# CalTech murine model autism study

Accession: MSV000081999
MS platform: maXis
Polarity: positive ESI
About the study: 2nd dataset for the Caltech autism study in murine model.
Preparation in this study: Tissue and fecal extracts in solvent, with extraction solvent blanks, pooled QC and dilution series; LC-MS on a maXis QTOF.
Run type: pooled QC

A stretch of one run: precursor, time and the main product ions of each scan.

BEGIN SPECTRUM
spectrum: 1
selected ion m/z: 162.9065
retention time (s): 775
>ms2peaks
[80.9473 7.6]
[117.9801 12.0]
[162.9073 100.0]
END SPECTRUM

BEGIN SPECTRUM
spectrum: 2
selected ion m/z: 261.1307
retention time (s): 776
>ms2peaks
[91.9716 8.5]
[121.0687 7.0]
[122.0935 7.4]
[132.9873 6.0]
[173.0328 12.3]
[226.8638 7.4]
[233.8690 5.6]
[233.8957 10.9]
[236.8961 5.3]
[237.8880 6.7]
[243.8849 8.1]
[254.0948 10.9]
[261.1274 100.0]
END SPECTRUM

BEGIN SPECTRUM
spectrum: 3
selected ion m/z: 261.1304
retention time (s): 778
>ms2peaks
[80.9496 6.5]
[90.9798 11.8]
[112.1340 9.1]
[122.0596 7.5]
[135.0017 21.0]
[144.0360 5.4]
[164.1040 6.7]
[175.9203 5.4]
[220.0115 5.6]
[220.8649 5.1]
[233.9017 7.5]
[243.8831 9.7]
[252.8959 7.0]
[261.1306 100.0]
END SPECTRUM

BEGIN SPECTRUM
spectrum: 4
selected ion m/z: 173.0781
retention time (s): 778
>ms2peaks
[95.9555 7.1]
[133.9279 4.3]
[151.9406 12.6]
[158.0739 12.6]
[173.0761 100.0]
END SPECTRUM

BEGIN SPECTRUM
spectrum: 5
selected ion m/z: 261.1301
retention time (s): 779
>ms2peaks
[80.9488 7.4]
[90.9771 18.4]
[115.9812 15.0]
[135.0054 15.0]
[147.0721 6.1]
[161.1004 6.8]
[164.1083 6.1]
[179.1127 11.0]
[180.1089 10.7]
[184.8878 8.3]
[214.1335 5.5]
[215.8894 10.1]
[219.8716 5.8]
[233.8901 7.4]
[236.9061 5.5]
[243.8790 6.4]
[246.1004 6.8]
[261.1328 100.0]
END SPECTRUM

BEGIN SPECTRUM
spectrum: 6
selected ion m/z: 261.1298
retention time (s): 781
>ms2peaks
[80.9486 6.2]
[126.9641 5.6]
[184.9020 10.3]
[217.0131 6.9]
[218.9895 3.4]
[230.8616 8.1]
[233.8968 5.3]
[236.8792 7.2]
[238.9967 5.6]
[261.1282 100.0]
END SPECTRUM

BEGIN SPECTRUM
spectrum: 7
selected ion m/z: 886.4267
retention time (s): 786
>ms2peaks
[143.9799 9.9]
[204.8937 12.7]
[227.9115 20.7]
[242.9165 10.1]
[415.2101 9.9]
[466.1375 9.7]
[468.1615 11.6]
[525.1756 11.6]
[526.1944 15.6]
[556.1732 12.2]
[623.5043 20.0]
[625.5183 15.0]
[820.4548 11.6]
[868.4187 100.0]
[869.4245 60.8]
[870.4127 20.3]
[883.6975 29.9]
[886.4244 49.2]
END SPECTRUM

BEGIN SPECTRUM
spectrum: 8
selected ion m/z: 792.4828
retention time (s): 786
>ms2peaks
[120.9632 15.2]
[184.0712 65.5]
[387.1644 18.4]
[623.5051 88.8]
[624.5032 61.5]
[625.5153 49.4]
[626.5155 14.7]
[647.4913 29.6]
[648.4720 14.7]
[650.5244 24.1]
[745.4582 42.2]
[746.4699 20.1]
[764.5139 66.1]
[765.5266 26.1]
[788.5121 100.0]
[788.6859 15.8]
[789.5074 46.0]
[790.5413 28.4]
END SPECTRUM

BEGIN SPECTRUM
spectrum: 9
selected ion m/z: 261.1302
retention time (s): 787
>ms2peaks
[117.9594 7.7]
[131.0848 6.0]
[135.9730 6.8]
[161.0972 4.9]
[162.0460 6.6]
[165.0898 6.8]
[166.1282 6.6]
[210.8832 3.6]
[236.8842 5.2]
[243.8783 10.7]
[244.8835 4.4]
[253.9064 6.0]
[259.1134 4.7]
[261.1315 100.0]
END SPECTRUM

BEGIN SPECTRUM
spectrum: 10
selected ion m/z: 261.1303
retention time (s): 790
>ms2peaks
[90.9765 7.5]
[134.9973 9.6]
[173.1328 13.4]
[188.9015 10.0]
[192.8750 6.7]
[203.1548 8.4]
[233.8959 8.4]
[236.8982 13.0]
[238.8731 8.4]
[247.9149 7.9]
[256.8813 12.5]
[259.1261 11.3]
[261.1324 100.0]
END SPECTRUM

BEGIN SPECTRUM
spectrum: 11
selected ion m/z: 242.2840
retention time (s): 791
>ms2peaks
[90.9725 3.8]
[116.9704 6.6]
[126.9585 3.8]
[153.9399 9.7]
[161.0726 5.6]
[184.8537 7.3]
[184.8813 5.9]
[196.9759 9.0]
[201.9728 16.0]
[215.8827 4.2]
[220.8666 6.9]
[230.8641 8.0]
[233.9026 11.1]
[242.2866 100.0]
END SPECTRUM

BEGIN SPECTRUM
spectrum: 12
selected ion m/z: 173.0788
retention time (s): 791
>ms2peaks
[100.1066 9.8]
[128.1057 4.8]
[133.9333 9.5]
[145.0964 3.5]
[151.9437 7.3]
[173.0800 100.0]
END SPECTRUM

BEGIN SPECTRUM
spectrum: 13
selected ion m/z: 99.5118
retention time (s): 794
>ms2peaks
[78.9980 54.6]
[88.0044 78.1]
[91.0083 13.0]
[92.9494 11.7]
[92.9852 10.5]
[93.1256 4.9]
[96.0052 13.8]
[97.0090 100.0]
[98.0097 43.3]
END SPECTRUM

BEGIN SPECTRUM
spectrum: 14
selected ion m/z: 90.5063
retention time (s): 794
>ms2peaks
[78.9976 33.2]
[82.9977 9.1]
[87.8617 10.2]
[87.8796 4.0]
[88.0045 100.0]
[88.1187 6.9]
[88.9883 10.6]
END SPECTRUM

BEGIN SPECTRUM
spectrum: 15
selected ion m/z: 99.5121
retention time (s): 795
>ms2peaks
[78.9993 42.8]
[88.0043 100.0]
[88.0433 3.1]
[88.0822 10.5]
[89.0023 21.6]
[91.0082 9.8]
[92.9454 9.1]
[93.0028 7.1]
[96.0081 9.6]
[97.0087 95.8]
[97.0580 2.9]
END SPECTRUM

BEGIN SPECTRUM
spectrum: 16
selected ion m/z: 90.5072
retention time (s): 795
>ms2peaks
[78.9996 21.6]
[83.9976 7.7]
[87.0037 11.8]
[88.0049 100.0]
[88.0795 3.2]
[89.0043 5.5]
END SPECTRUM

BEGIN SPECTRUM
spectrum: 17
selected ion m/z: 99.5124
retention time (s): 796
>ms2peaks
[74.9364 10.3]
[78.9989 22.7]
[79.9954 3.3]
[83.9959 5.6]
[85.9991 2.9]
[88.0046 100.0]
[89.0011 22.8]
[92.9456 1.7]
[93.0038 2.8]
[97.0097 96.3]
[98.0017 14.0]
END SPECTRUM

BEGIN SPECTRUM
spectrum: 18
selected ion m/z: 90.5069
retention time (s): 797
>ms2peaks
[78.9989 20.7]
[79.0160 4.7]
[79.9971 5.2]
[82.9933 4.8]
[83.9986 6.5]
[86.9392 3.7]
[87.0032 10.2]
[88.0041 100.0]
[88.0929 4.8]
[88.9967 4.7]
END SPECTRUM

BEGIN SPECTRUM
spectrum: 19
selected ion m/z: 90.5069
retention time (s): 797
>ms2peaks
[77.9990 5.7]
[78.9986 29.1]
[79.9987 3.3]
[82.9955 3.8]
[83.9971 6.2]
[84.9451 4.5]
[84.9942 2.7]
[87.0047 31.3]
[88.0044 100.0]
[88.0298 2.6]
[88.9999 6.2]
END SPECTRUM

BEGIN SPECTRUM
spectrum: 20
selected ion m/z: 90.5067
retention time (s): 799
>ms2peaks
[77.9986 7.8]
[78.9994 18.4]
[79.0184 8.2]
[79.9972 4.5]
[83.9968 12.4]
[87.0036 81.5]
[88.0042 100.0]
[89.0022 8.3]
END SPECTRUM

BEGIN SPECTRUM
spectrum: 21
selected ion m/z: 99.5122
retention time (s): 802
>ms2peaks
[74.9375 12.7]
[76.0155 6.8]
[77.8724 8.4]
[77.9977 29.1]
[79.0003 23.3]
[82.9964 8.4]
[87.0035 95.2]
[87.0997 7.3]
[88.0049 89.4]
[88.0236 13.7]
[89.0011 15.2]
[92.0020 8.4]
[93.0011 12.2]
[95.0095 10.9]
[96.0098 45.6]
[97.0094 100.0]
[97.0453 9.1]
[97.9964 7.3]
END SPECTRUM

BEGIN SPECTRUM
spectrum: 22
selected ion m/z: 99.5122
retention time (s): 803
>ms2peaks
[77.9963 31.5]
[78.9996 13.3]
[79.0168 19.5]
[87.0035 91.6]
[88.0041 100.0]
[88.0232 35.2]
[95.9924 15.9]
[96.0089 64.0]
[97.0088 73.1]
[97.0281 49.5]
[98.0074 24.7]
END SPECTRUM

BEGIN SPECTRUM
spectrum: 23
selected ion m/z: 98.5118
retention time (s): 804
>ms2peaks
[74.9534 4.6]
[78.9975 21.2]
[83.9951 4.6]
[86.0035 17.6]
[87.0046 100.0]
[87.0578 2.4]
[88.0035 17.8]
[90.9456 4.2]
[95.0101 5.6]
[95.0302 5.2]
[96.0085 36.4]
[97.0084 23.8]
END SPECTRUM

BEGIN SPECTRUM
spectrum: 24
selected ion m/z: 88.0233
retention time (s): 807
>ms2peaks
[77.9989 55.3]
[85.9666 6.9]
[86.0061 100.0]
[86.1168 14.4]
END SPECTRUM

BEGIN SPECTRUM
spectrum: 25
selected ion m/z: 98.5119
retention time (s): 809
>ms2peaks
[77.0001 2.1]
[77.9992 12.2]
[82.9961 3.3]
[86.0063 4.0]
[87.0040 100.0]
[87.9832 2.2]
[88.0037 1.9]
[88.9538 2.4]
[90.9483 4.6]
[95.0115 3.9]
[95.0305 2.1]
[96.0091 56.2]
[97.0112 3.5]
END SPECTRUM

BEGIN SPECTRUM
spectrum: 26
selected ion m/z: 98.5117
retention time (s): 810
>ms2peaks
[77.9978 15.9]
[78.9992 3.0]
[82.9974 3.6]
[86.0084 3.8]
[86.9107 1.9]
[87.0037 100.0]
[88.0032 3.2]
[88.0239 1.8]
[90.0162 1.9]
[90.9472 4.9]
[92.0017 2.3]
[92.0329 1.6]
[93.0016 1.5]
[94.0253 2.0]
[94.9935 2.1]
[95.0109 6.7]
[96.0087 45.1]
[97.0090 4.0]
END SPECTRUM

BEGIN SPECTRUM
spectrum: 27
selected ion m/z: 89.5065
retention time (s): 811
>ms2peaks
[77.9983 14.3]
[82.9964 3.9]
[86.0071 9.0]
[87.0038 100.0]
END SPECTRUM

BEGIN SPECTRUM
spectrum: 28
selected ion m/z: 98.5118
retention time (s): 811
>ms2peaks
[77.0010 2.9]
[77.9997 13.9]
[81.9982 1.9]
[82.9980 2.9]
[86.0038 6.7]
[87.0042 100.0]
[88.0054 5.5]
[90.9475 2.4]
[93.0031 2.1]
[95.0127 3.3]
[96.0097 51.2]
[97.0098 6.1]
END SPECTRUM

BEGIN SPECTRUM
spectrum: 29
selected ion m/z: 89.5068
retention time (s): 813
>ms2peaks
[76.9993 2.1]
[77.9989 17.7]
[82.9954 2.0]
[86.0055 7.4]
[87.0041 100.0]
[88.0019 1.1]
END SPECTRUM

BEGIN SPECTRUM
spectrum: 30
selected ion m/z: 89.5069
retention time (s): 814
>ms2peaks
[77.0007 1.8]
[77.9991 13.7]
[82.9970 2.7]
[86.0056 9.4]
[87.0039 100.0]
[88.0045 3.2]
END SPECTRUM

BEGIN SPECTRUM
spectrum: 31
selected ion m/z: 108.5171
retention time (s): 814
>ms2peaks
[76.0730 2.6]
[77.0014 12.1]
[77.9970 20.0]
[79.0169 2.0]
[82.9971 2.1]
[86.0065 39.3]
[87.0035 100.0]
[90.9471 3.6]
[95.0091 6.2]
[96.0090 43.6]
[96.8969 3.6]
[97.9866 2.1]
[98.0126 2.8]
[99.0144 8.7]
[99.9519 6.2]
[104.0160 5.0]
[106.0009 2.6]
[106.9972 2.6]
END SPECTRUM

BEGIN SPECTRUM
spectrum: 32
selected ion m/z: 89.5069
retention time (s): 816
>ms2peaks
[76.9991 2.0]
[77.9991 20.2]
[82.9969 2.9]
[86.0058 9.2]
[87.0039 100.0]
[88.0039 1.1]
END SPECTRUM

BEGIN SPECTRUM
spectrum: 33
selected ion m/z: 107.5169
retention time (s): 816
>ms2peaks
[86.0051 100.0]
[87.0036 36.6]
[93.0219 75.6]
[94.8763 58.5]
[95.0133 36.6]
[96.0107 42.7]
END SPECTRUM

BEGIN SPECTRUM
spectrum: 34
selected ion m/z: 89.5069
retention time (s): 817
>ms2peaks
[77.0010 1.4]
[77.9988 19.8]
[82.9962 2.9]
[86.0060 9.7]
[87.0038 100.0]
END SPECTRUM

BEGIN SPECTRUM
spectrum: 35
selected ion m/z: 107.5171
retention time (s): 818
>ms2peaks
[77.0002 9.8]
[81.9989 16.1]
[86.0056 100.0]
[86.9878 29.5]
[88.9115 17.9]
[89.9996 12.5]
[97.0120 28.6]
[104.0045 33.9]
END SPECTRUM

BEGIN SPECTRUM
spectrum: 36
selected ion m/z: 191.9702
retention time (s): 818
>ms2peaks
[113.9646 37.1]
[128.9875 25.0]
[131.9718 20.1]
[132.9572 32.2]
[135.0449 21.9]
[142.9550 21.9]
[148.9721 17.9]
[149.9406 20.1]
[149.9646 47.8]
[150.9353 55.4]
[163.1514 16.1]
[167.9747 22.3]
[168.9316 25.0]
[169.9527 22.3]
[172.9833 30.3]
[173.9617 65.2]
[174.9774 33.5]
[191.9697 100.0]
END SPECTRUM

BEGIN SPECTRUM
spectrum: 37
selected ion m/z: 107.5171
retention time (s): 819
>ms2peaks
[74.9548 37.7]
[86.0070 100.0]
[87.0039 37.7]
[92.0114 50.6]
[96.0103 40.3]
[97.9490 29.9]
[98.0157 57.1]
END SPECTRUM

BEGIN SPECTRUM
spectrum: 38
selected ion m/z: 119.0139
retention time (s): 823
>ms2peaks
[76.9312 5.4]
[89.9644 8.6]
[97.0145 4.9]
[99.0131 16.8]
[104.0209 5.5]
[106.0519 4.6]
[108.0138 100.0]
[108.1233 5.9]
[109.0083 5.7]
[111.9689 4.2]
[112.9797 6.4]
[113.9610 7.7]
[114.9598 4.6]
[115.9710 6.0]
[116.0119 4.6]
[117.0148 3.9]
[117.0450 4.7]
[119.0136 11.1]
END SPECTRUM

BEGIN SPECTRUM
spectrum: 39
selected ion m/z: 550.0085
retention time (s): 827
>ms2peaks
[115.9586 34.9]
[133.9771 6.9]
[255.8740 5.6]
[263.9794 6.0]
[386.3845 6.0]
[391.1537 6.0]
[400.3602 7.4]
[401.0181 6.0]
[427.3271 5.8]
[515.3117 8.1]
[525.9949 22.9]
[526.9421 7.4]
[526.9926 100.0]
[527.4858 21.4]
[527.9960 7.1]
[529.0045 7.1]
[538.0000 12.7]
[538.4993 9.8]
END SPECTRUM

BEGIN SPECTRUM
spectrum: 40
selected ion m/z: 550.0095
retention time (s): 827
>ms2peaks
[133.9675 12.0]
[229.9206 6.2]
[245.9333 4.0]
[247.9304 4.5]
[250.9068 4.0]
[346.8125 4.1]
[456.7656 4.2]
[497.5440 6.0]
[526.4764 4.3]
[526.9017 3.9]
[526.9921 100.0]
[527.4950 25.6]
[527.9804 7.0]
[528.1921 4.2]
[528.5074 4.2]
[528.9882 8.7]
[538.4992 17.4]
[540.5272 4.4]
END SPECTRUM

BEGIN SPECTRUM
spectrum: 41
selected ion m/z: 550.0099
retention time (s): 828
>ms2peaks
[115.9618 17.1]
[133.9696 17.1]
[210.9688 4.8]
[229.9309 6.7]
[247.9290 6.0]
[368.2742 4.1]
[388.6731 4.2]
[399.8989 4.3]
[414.8594 4.4]
[444.0196 4.2]
[478.5094 4.2]
[483.1934 4.3]
[518.5883 4.2]
[525.9892 6.2]
[526.9934 100.0]
[527.4963 12.7]
[527.9960 10.3]
[532.3071 5.5]
END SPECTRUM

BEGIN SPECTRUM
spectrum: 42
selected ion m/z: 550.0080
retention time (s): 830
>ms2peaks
[115.9602 26.2]
[133.9683 8.5]
[147.0785 7.2]
[238.9535 4.8]
[247.9281 5.7]
[354.8166 4.4]
[366.9015 4.3]
[433.9486 5.6]
[451.7854 4.2]
[451.9507 5.0]
[491.4314 4.3]
[525.9958 4.2]
[526.9919 100.0]
[527.4943 22.3]
[528.9991 4.2]
[529.4914 4.9]
[537.0009 13.9]
[538.4991 12.9]
END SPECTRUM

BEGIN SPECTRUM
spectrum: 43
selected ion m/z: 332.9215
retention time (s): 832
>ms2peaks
[180.8934 14.6]
[204.8890 20.7]
[206.8806 15.3]
[218.8667 21.5]
[222.8978 21.8]
[240.9074 31.4]
[252.9126 16.9]
[254.8850 15.3]
[267.8931 28.3]
[268.7951 14.2]
[281.9142 45.2]
[289.8913 16.5]
[291.8996 17.2]
[308.8936 31.4]
[309.9081 100.0]
[310.9028 27.2]
[310.9387 32.6]
[326.9084 17.2]
END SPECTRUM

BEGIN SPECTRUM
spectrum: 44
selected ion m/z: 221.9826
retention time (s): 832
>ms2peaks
[97.9689 37.3]
[113.9620 32.2]
[132.9667 16.3]
[134.9796 15.9]
[139.9998 18.9]
[141.9580 76.4]
[158.0175 26.6]
[159.9690 100.0]
[167.9727 22.7]
[174.9741 15.9]
[178.9735 16.3]
[180.9861 26.6]
[182.9883 32.2]
[196.0241 17.2]
[198.9663 41.2]
[198.9927 26.6]
[200.9692 18.0]
[221.9839 17.6]
END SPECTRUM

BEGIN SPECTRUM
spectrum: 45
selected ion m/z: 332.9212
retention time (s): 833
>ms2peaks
[188.9163 16.7]
[200.8680 29.6]
[204.8870 32.5]
[208.8802 24.6]
[208.9593 17.7]
[214.8849 17.2]
[219.8795 18.2]
[231.8780 17.7]
[240.9021 21.7]
[244.8606 19.2]
[254.8887 30.1]
[263.9006 27.1]
[266.8695 17.2]
[267.9113 17.2]
[277.9901 21.7]
[281.9119 55.7]
[308.8884 50.7]
[309.9119 100.0]
END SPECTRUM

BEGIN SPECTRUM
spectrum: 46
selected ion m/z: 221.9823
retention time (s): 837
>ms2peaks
[98.9745 28.2]
[100.9821 12.8]
[116.9851 16.7]
[132.9710 19.8]
[134.9863 14.5]
[139.0240 15.9]
[141.9576 100.0]
[155.9709 16.3]
[157.9723 36.1]
[159.9672 30.4]
[180.0692 15.0]
[180.9901 17.2]
[182.9861 30.4]
[189.9373 14.1]
[193.0016 25.1]
[198.9637 16.3]
[216.9801 20.7]
[221.9809 28.6]
END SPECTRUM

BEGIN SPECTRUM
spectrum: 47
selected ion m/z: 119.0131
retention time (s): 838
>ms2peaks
[76.9353 5.0]
[85.9452 15.4]
[91.9465 6.9]
[91.9630 6.9]
[98.9348 10.0]
[100.0765 7.8]
[108.0143 100.0]
[109.9417 7.8]
[113.9572 10.7]
[114.9795 9.1]
[115.9485 10.7]
[117.0126 10.7]
[119.0132 17.2]
END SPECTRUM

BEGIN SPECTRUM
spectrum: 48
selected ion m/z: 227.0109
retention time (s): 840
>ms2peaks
[98.9727 35.4]
[113.9617 77.3]
[116.9855 19.8]
[117.9785 23.5]
[125.9879 16.1]
[131.9748 36.6]
[134.9960 18.1]
[140.0006 100.0]
[141.0024 17.7]
[143.9311 21.0]
[157.9904 39.5]
[158.0167 70.8]
[176.0220 18.9]
[184.9852 24.7]
[185.9863 55.6]
[186.9553 19.8]
[204.0016 21.0]
[204.9703 19.8]
END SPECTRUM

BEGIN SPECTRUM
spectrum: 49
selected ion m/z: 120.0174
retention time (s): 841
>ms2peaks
[81.0954 9.1]
[87.0015 5.3]
[96.0098 14.5]
[97.0076 13.7]
[97.9496 6.3]
[103.0251 10.4]
[108.0145 100.0]
[109.9616 6.9]
[110.9775 8.1]
[111.9725 4.6]
[112.9784 10.7]
[113.9626 35.0]
[114.9609 12.2]
[115.9675 6.3]
[116.9737 10.2]
[117.0309 7.9]
[117.9620 6.9]
[118.0117 19.0]
END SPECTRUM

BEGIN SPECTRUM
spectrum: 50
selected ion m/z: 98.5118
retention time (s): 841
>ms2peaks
[74.9521 3.7]
[77.0003 2.3]
[77.9991 19.2]
[82.9962 1.3]
[86.0056 6.0]
[87.0040 100.0]
[87.0919 1.8]
[88.0003 1.5]
[88.9505 1.4]
[90.9492 2.4]
[91.0688 2.0]
[95.0099 5.1]
[96.0087 49.0]
[97.0066 3.7]
END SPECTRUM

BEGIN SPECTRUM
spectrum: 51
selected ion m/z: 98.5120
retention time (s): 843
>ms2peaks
[77.0003 2.4]
[77.9986 14.4]
[79.0015 1.9]
[82.9951 2.2]
[86.0063 5.8]
[87.0042 100.0]
[88.0053 4.2]
[90.9472 1.9]
[96.0089 35.1]
[96.9877 1.1]
[97.0089 1.9]
END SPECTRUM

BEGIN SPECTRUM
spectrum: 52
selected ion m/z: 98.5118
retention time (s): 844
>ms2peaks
[76.9973 1.2]
[77.9832 1.4]
[77.9981 5.6]
[82.9959 4.3]
[86.0055 6.2]
[87.0037 100.0]
[87.0347 1.5]
[87.0835 1.5]
[88.0062 3.0]
[88.9534 1.2]
[90.0089 3.0]
[90.9484 5.2]
[95.9855 1.5]
[96.0095 53.7]
[97.0024 2.3]
END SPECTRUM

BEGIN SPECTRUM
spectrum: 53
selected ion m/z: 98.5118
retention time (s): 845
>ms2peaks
[77.9992 25.1]
[82.9997 4.7]
[86.0039 7.4]
[86.9381 1.8]
[87.0040 95.5]
[89.0086 2.3]
[90.9464 5.7]
[95.0104 2.9]
[95.9855 3.5]
[96.0088 100.0]
[96.0499 1.9]
[97.0068 2.8]
END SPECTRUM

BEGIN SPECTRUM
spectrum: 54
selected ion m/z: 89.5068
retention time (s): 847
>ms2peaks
[77.9990 11.0]
[82.9960 2.5]
[86.0078 3.9]
[87.0042 100.0]
[88.0034 1.0]
END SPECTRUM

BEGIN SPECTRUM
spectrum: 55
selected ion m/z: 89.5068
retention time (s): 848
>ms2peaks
[77.0018 2.9]
[77.9969 10.3]
[79.0009 1.4]
[82.9978 2.6]
[86.0060 7.8]
[87.0041 100.0]
[88.0036 1.3]
END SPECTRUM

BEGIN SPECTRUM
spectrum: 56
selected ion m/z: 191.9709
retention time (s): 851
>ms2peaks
[108.9582 10.2]
[113.9660 12.0]
[131.9039 9.9]
[131.9734 11.7]
[132.9581 76.7]
[133.9592 14.1]
[142.9546 35.0]
[149.9615 27.6]
[150.9347 11.7]
[150.9668 87.3]
[162.9639 9.9]
[167.9729 29.7]
[168.9120 20.5]
[168.9761 16.6]
[172.9721 10.2]
[173.9623 62.9]
[174.9830 12.7]
[191.9734 100.0]
END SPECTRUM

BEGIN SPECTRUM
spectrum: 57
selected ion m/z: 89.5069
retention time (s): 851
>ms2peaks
[77.9983 3.4]
[82.9805 1.0]
[82.9966 4.5]
[86.0056 8.0]
[87.0039 100.0]
[88.0021 2.1]
END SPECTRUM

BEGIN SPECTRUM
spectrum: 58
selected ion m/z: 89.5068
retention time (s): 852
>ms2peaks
[77.9774 2.5]
[77.9992 13.0]
[81.9344 1.5]
[82.9958 1.8]
[86.0060 12.7]
[87.0043 100.0]
[87.0798 2.4]
[88.0026 1.6]
END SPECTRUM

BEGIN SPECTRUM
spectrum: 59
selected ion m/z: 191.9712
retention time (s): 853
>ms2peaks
[116.9658 6.1]
[129.0719 7.3]
[131.9493 6.8]
[132.9594 100.0]
[142.9549 18.1]
[148.9701 13.2]
[149.9591 18.8]
[150.9697 30.3]
[157.0284 8.1]
[158.9361 10.5]
[161.0593 6.4]
[166.9822 7.6]
[167.9718 6.1]
[168.9469 15.9]
[172.9803 10.3]
[173.9591 37.6]
[174.9859 7.3]
[191.9719 97.3]
END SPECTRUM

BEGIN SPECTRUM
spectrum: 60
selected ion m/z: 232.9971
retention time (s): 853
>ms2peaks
[113.9611 11.7]
[114.9457 16.0]
[132.9594 40.4]
[143.9540 9.9]
[150.9699 22.7]
[151.9389 10.6]
[158.9887 9.9]
[167.9547 12.1]
[168.9442 10.6]
[173.9603 34.7]
[191.9688 100.0]
[192.9678 35.1]
[193.0415 12.8]
[193.9281 17.4]
[200.9802 11.3]
[208.9818 16.3]
[209.9811 48.2]
[210.9798 16.3]
END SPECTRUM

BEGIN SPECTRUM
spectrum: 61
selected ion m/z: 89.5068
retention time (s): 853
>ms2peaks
[77.9992 10.1]
[82.9953 3.2]
[86.0072 5.8]
[86.9269 3.1]
[87.0042 100.0]
[87.0672 2.4]
[88.0040 1.4]
END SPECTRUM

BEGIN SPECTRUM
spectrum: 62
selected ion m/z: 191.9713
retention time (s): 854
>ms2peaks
[97.9910 9.3]
[116.9221 9.7]
[126.9785 11.3]
[128.9826 10.1]
[132.9575 47.0]
[142.9513 31.2]
[144.9546 12.5]
[146.0262 13.0]
[149.9630 70.5]
[150.9360 18.6]
[150.9679 83.8]
[156.0994 12.1]
[156.9588 12.5]
[158.9395 9.3]
[173.9604 33.2]
[174.9760 44.1]
[181.9093 12.5]
[191.9690 100.0]
END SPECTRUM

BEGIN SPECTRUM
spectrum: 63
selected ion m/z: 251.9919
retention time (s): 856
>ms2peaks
[104.1076 10.9]
[117.9569 9.0]
[155.9682 10.5]
[160.9092 8.6]
[162.9849 11.3]
[167.9138 16.5]
[173.9625 10.9]
[178.9256 9.0]
[185.9266 19.9]
[186.9315 34.6]
[187.9161 11.3]
[188.9240 10.2]
[189.0375 11.7]
[203.9381 19.9]
[209.0027 9.4]
[227.9409 100.0]
[228.9391 12.4]
[245.9452 35.0]
END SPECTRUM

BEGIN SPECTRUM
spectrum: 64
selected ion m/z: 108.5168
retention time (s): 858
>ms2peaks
[77.0007 87.3]
[86.0061 100.0]
[86.0272 70.2]
[86.9892 55.3]
[87.0075 80.9]
[94.0135 59.6]
[95.0107 51.1]
[97.0106 66.0]
[97.1103 48.9]
END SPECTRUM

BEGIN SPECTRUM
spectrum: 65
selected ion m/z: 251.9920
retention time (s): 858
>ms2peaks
[130.9600 22.0]
[150.9683 24.5]
[168.9243 22.9]
[170.9674 13.1]
[184.0153 16.3]
[185.9322 44.5]
[186.9409 13.5]
[192.9914 11.8]
[203.9374 38.4]
[205.9114 12.7]
[207.9841 16.3]
[209.9260 30.6]
[209.9905 26.9]
[210.9284 13.5]
[227.9398 100.0]
[238.0359 13.1]
[239.9077 16.7]
[245.9527 34.3]
END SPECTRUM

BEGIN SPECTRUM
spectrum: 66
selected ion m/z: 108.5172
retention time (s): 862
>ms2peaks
[76.9998 34.7]
[77.9980 46.9]
[87.0040 88.8]
[90.8935 22.4]
[96.0120 100.0]
[105.0175 29.6]
END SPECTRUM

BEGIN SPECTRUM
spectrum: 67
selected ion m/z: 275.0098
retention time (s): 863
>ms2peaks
[132.9584 97.7]
[142.9572 13.2]
[146.9965 18.9]
[155.9739 20.3]
[171.9937 12.7]
[172.9845 24.5]
[173.9589 89.2]
[173.9818 18.4]
[191.9707 100.0]
[192.9602 13.2]
[209.9824 35.4]
[214.9861 30.2]
[216.9888 13.7]
[233.0029 23.6]
[233.9818 46.7]
[251.9917 39.6]
[252.9347 13.7]
[257.9675 22.2]
END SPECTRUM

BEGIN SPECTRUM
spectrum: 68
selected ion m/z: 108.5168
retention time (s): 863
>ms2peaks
[90.9052 71.9]
[96.0107 100.0]
[99.9475 71.9]
END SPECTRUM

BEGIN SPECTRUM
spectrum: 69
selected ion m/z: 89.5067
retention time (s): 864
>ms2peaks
[74.9507 4.6]
[77.0013 7.1]
[77.9987 30.1]
[81.9988 2.9]
[82.9987 11.6]
[84.0010 6.6]
[86.0055 6.8]
[87.0035 100.0]
END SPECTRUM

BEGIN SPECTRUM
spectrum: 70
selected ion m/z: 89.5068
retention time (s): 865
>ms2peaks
[77.9988 12.6]
[79.0107 7.6]
[82.9942 11.5]
[86.0046 7.4]
[87.0037 100.0]
[87.9947 4.8]
END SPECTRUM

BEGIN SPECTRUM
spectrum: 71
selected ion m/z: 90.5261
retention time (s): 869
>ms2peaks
[77.9998 6.8]
[79.0184 18.6]
[87.0038 100.0]
[88.0229 7.8]
[89.0240 6.8]
END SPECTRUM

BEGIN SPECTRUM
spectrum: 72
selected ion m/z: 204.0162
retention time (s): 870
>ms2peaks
[121.9647 26.6]
[142.9747 14.9]
[150.9688 37.4]
[157.9578 15.3]
[158.0143 32.4]
[158.9753 52.7]
[162.9930 19.8]
[163.0149 14.9]
[167.9698 21.6]
[175.9596 19.4]
[176.9822 100.0]
[177.0117 18.5]
[181.0250 21.6]
[181.9920 29.7]
[183.0235 18.0]
[192.9887 16.2]
[193.9881 24.3]
[204.0163 18.5]
END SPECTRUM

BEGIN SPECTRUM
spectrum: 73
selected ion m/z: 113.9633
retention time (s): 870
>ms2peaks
[90.9479 33.1]
[99.0064 11.1]
[101.0106 10.5]
[108.0376 8.9]
[108.9645 8.6]
[113.9633 100.0]
END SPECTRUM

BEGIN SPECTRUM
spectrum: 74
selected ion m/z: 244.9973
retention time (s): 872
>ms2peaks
[98.9727 31.2]
[109.0322 16.5]
[129.9558 22.9]
[132.9576 32.1]
[156.9792 27.5]
[157.9672 36.2]
[158.0126 16.1]
[174.9867 27.5]
[175.9772 93.6]
[176.9803 20.2]
[181.0275 18.8]
[190.9980 15.6]
[193.9891 43.1]
[201.8093 14.7]
[202.1686 14.2]
[204.9832 100.0]
[222.9883 17.4]
[234.9426 15.6]
END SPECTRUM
